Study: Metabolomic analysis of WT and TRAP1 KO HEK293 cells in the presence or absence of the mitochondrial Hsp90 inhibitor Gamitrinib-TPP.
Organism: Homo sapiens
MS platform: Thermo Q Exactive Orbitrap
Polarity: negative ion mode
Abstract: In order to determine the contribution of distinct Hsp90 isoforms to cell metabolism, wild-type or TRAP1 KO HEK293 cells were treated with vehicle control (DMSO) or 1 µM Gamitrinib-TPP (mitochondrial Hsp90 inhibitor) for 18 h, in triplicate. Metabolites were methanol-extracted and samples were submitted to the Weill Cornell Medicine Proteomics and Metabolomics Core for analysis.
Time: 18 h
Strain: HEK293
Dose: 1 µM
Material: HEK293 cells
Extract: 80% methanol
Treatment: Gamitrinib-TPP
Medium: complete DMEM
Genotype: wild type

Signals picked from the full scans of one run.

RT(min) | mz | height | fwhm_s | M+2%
15.03 | 338.887 | 3.5e4 | 38 | -
15.03 | 154.997 | 2.7e4 | 37 | -
15.05 | 290.968 | 7.8e4 | 16 | -
15.05 | 278.921 | 4.6e4 | 83 | -
15.05 | 563.970 | 3.8e4 | 20 | -
15.05 | 221.060 | 3.5e4 | 96 | -
15.07 | 251.470 | 4.5e4 | 16 | -
15.07 | 356.898 | 4.3e4 | 75 | -
15.07 | 503.960 | 3.5e4 | 20 | -
15.07 | 159.030 | 2.7e4 | 46 | -
15.09 | 363.035 | 7.0e4 | 13 | -
15.09 | 91.030 | 4.0e4 | 235 | -
15.09 | 164.957 | 2.7e4 | 18 | -
15.12 | 191.004 | 3.8e4 | 21 | -
15.12 | 187.098 | 3.8e4 | 356 | -
15.12 | 174.939 | 3.7e4 | 26 | -
15.12 | 145.087 | 3.4e4 | 280 | -
15.12 | 352.861 | 3.1e4 | 22 | -
15.14 | 281.480 | 2.8e5 | 20 | -
15.14 | 481.978 | 2.3e5 | 18 | -
15.14 | 295.996 | 2.7e4 | 21 | -
15.16 | 282.480 | 3.3e4 | 16 | -
15.16 | 164.036 | 2.9e4 | 284 | -
15.18 | 191.008 | 1.1e5 | 16 | -
15.18 | 190.950 | 7.3e4 | 24 | -
15.18 | 402.011 | 6.2e4 | 20 | -
15.18 | 310.979 | 4.5e4 | 24 | -
15.18 | 191.037 | 3.4e4 | 13 | -
15.18 | 374.967 | 3.1e4 | 18 | -
15.20 | 300.458 | 2.9e4 | 13 | -
15.23 | 273.011 | 1.6e5 | 22 | -
15.23 | 320.914 | 4.8e4 | 87 | -
15.23 | 380.869 | 2.9e4 | 28 | -
15.25 | 409.110 | 1.8e5 | 16 | -
15.25 | 371.975 | 1.5e5 | 22 | -
15.25 | 85.030 | 1.5e5 | 34 | -
15.25 | 293.998 | 1.2e5 | 34 | -
15.25 | 450.949 | 1.2e5 | 32 | -
15.27 | 213.002 | 4.5e4 | 22 | -
15.27 | 168.999 | 4.4e4 | 20 | -
